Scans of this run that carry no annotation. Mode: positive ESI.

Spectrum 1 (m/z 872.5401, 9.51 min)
[57.070   5.0, 67.054   3.2, 71.073   3.2, 81.070   5.0, 86.096   53.1, 91.054   4.2, 95.085   4.1, 119.085   3.5, 137.008   3.3, 146.982   100.0, 184.074   11.6, 621.484   52.9, 622.491   6.7, 745.481   27.3, 746.482   5.7, 804.549   25.6, 805.552   6.9]

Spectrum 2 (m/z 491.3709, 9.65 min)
[70.962   2.7, 197.233   3.6, 211.130   100.0, 212.136   4.7, 239.162   18.9, 260.255   3.4, 303.228   11.8, 326.149   4.5, 491.370   71.5]

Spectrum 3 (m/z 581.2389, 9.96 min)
[213.101   5.7, 226.074   11.0, 229.098   11.2, 241.097   98.6, 253.097   27.9, 255.113   7.5, 283.107   100.0, 284.112   5.7, 295.107   19.9, 297.122   10.3, 299.139   38.3, 311.292   7.6, 422.260   5.2]

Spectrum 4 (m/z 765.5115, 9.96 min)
[71.073   2.5, 73.930   2.1, 81.070   3.6, 86.096   37.7, 91.925   2.6, 124.999   4.0, 146.981   25.2, 184.073   100.0, 371.453   3.0, 514.459   44.4, 515.461   9.4, 638.452   29.7, 639.453   4.9, 697.527   21.4]

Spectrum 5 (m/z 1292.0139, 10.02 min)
[50.899   3.9, 86.096   51.7, 91.924   4.5, 128.012   4.8, 146.981   42.1, 172.963   4.7, 184.074   8.2, 200.938   4.9, 238.063   4.6, 362.364   5.9, 514.459   100.0, 515.464   11.2, 638.447   47.2, 639.460   7.2, 697.529   63.5, 806.853   5.4, 1134.951   7.1]

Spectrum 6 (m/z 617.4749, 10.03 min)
[60.035   0.7, 71.883   0.7, 89.042   0.7, 92.990   0.7, 104.107   1.1, 141.101   0.8, 189.997   0.9, 255.019   0.8, 337.235   8.3, 339.250   29.1, 340.256   1.6, 360.694   0.9, 617.475   100.0]

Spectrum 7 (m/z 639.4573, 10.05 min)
[73.068   2.2, 168.194   2.4, 241.097   3.5, 283.107   20.8, 286.835   3.0, 347.218   2.7, 359.217   27.3, 361.232   34.4, 362.238   2.7, 386.672   3.3, 621.448   6.0, 639.456   100.0]

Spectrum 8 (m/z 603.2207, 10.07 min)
[249.099   4.0, 253.096   6.4, 291.110   100.0, 292.113   10.1, 295.107   3.2, 307.104   3.9, 309.120   31.4, 310.124   3.5, 317.089   18.2, 319.105   3.4, 332.137   5.0, 335.101   8.1, 559.228   12.6, 603.222   3.3]

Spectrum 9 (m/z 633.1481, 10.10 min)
[73.047   6.6, 91.057   57.0, 93.054   8.9, 223.063   6.4, 225.061   9.3, 227.041   11.3, 287.007   26.8, 301.060   9.3, 302.059   9.7, 316.294   7.5, 339.185   6.4, 357.070   31.3, 359.069   10.0, 578.603   6.9, 633.148   100.0]

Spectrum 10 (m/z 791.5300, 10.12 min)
[71.073   5.9, 86.096   66.5, 102.901   5.3, 104.888   4.9, 105.026   5.4, 146.982   47.2, 184.073   100.0, 357.000   7.2, 540.472   94.6, 541.479   22.2, 649.785   8.9, 664.467   47.5, 723.538   39.0, 724.543   10.7]

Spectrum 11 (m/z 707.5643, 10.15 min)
[86.096   48.4, 149.018   5.3, 174.927   5.0, 184.073   49.9, 262.253   5.3, 322.090   4.9, 494.489   71.9, 495.497   7.0, 500.482   18.4, 524.502   100.0, 525.502   17.5, 648.496   48.9, 649.493   6.4, 707.565   35.1]

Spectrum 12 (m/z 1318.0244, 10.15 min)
[86.096   41.1, 117.946   3.7, 146.982   32.3, 497.663   3.4, 540.473   100.0, 541.476   7.2, 664.468   36.5, 723.542   43.7, 1056.379   4.5, 1311.037   4.5, 1311.321   5.4]

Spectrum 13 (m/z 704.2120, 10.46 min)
[73.047   18.6, 91.057   100.0, 167.055   19.8, 184.074   28.3, 223.064   25.9, 225.043   16.8, 285.009   27.4, 286.009   12.5, 299.060   30.4, 300.062   18.3, 301.059   12.6, 355.070   37.4, 356.070   32.0, 357.068   29.8, 359.028   26.1, 360.029   20.5, 361.028   18.9, 371.101   12.6]

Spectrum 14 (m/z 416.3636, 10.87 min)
[57.070   4.1, 77.933   3.8, 77.945   4.1, 138.122   3.7, 150.067   13.2, 151.075   100.0, 152.079   7.0, 177.091   9.1, 191.107   24.5, 205.123   5.0, 213.171   3.9, 228.857   4.0, 334.692   4.2, 372.876   4.5, 416.366   53.7]

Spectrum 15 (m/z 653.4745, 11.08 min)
[315.188   6.7, 317.208   30.1, 350.166   7.1, 653.475   100.0]

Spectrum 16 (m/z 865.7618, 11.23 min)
[114.908   3.0, 142.097   6.3, 160.107   6.6, 170.091   16.2, 188.102   48.9, 436.389   100.0, 454.399   6.6, 744.853   3.6]

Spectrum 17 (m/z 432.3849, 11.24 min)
[51.894   3.3, 55.994   3.2, 71.085   4.6, 164.083   22.1, 164.116   7.8, 165.091   100.0, 166.095   91.6, 167.097   24.0, 192.109   7.4, 205.122   6.1, 206.127   5.4, 208.926   5.2, 325.992   5.1, 432.386   41.2]

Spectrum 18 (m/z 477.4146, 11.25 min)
[55.053   2.4, 65.062   2.5, 75.969   2.8, 142.097   11.6, 160.107   14.6, 170.092   17.8, 171.098   2.7, 182.943   2.6, 188.102   64.4, 211.118   4.1, 436.329   5.4, 436.389   100.0, 437.392   17.1, 454.397   5.2]

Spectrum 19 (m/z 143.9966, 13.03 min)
[56.965   13.1, 62.929   4.7, 70.013   10.8, 79.018   100.0, 81.014   2.2, 84.960   12.5, 88.023   72.3, 97.028   3.0, 102.970   4.2, 103.955   2.0, 120.981   3.0, 121.966   28.6, 122.019   4.0]

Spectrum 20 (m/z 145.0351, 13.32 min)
[56.965   2.8, 62.929   8.2, 72.045   3.0, 81.014   2.8, 84.960   64.0, 90.020   2.1, 97.008   10.4, 98.096   2.8, 102.970   23.8, 103.955   3.0, 118.967   3.4, 120.981   20.6, 121.966   47.6, 122.019   100.0, 128.070   2.1, 138.991   2.7, 145.035   2.6]

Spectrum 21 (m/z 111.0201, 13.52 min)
[56.965   24.9, 57.935   2.2, 60.045   2.0, 70.013   3.1, 70.942   2.1, 72.937   2.6, 77.999   3.5, 79.018   32.5, 87.004   91.3, 88.004   95.1, 88.023   35.1, 89.002   20.3, 90.948   2.6, 96.009   16.9, 97.009   100.0, 98.007   20.1, 106.015   8.7]

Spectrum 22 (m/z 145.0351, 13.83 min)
[55.935   2.6, 56.965   5.4, 62.929   2.8, 84.960   100.0, 85.963   2.3, 90.948   2.6, 97.008   7.5, 102.970   35.1, 116.972   4.3, 118.967   7.0, 119.975   2.2, 120.981   25.2, 121.966   18.5, 122.019   84.3, 138.991   3.7]

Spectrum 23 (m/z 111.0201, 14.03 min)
[56.965   28.0, 70.013   4.1, 77.013   3.1, 77.999   2.2, 79.018   38.8, 87.004   64.3, 88.004   100.0, 88.023   38.7, 89.002   19.3, 96.009   9.9, 97.009   96.5, 98.007   22.0, 106.015   8.2]

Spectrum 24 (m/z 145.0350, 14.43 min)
[56.965   4.7, 62.929   2.7, 84.960   100.0, 85.963   2.6, 97.008   9.5, 102.970   35.9, 116.972   4.4, 118.967   5.7, 120.981   26.9, 121.966   20.3, 122.019   99.6, 138.991   3.6, 145.035   2.0]

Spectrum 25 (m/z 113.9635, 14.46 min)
[55.935   22.2, 71.029   3.9, 72.937   24.2, 73.047   16.7, 79.021   2.3, 83.060   2.0, 90.001   2.3, 90.948   18.5, 91.057   100.0, 93.037   3.2, 99.006   2.2, 108.958   7.8, 113.964   3.8]

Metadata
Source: Homo sapiens
MS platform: Q Exactive
Preparation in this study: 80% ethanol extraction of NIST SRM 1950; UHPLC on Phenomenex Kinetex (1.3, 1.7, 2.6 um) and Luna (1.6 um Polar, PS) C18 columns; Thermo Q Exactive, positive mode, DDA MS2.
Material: serum (NIST SRM 1950)
Extract: 80% ethanol
Method: Luna 1.6 um C18 PS
Dose: dilution factor 1
Data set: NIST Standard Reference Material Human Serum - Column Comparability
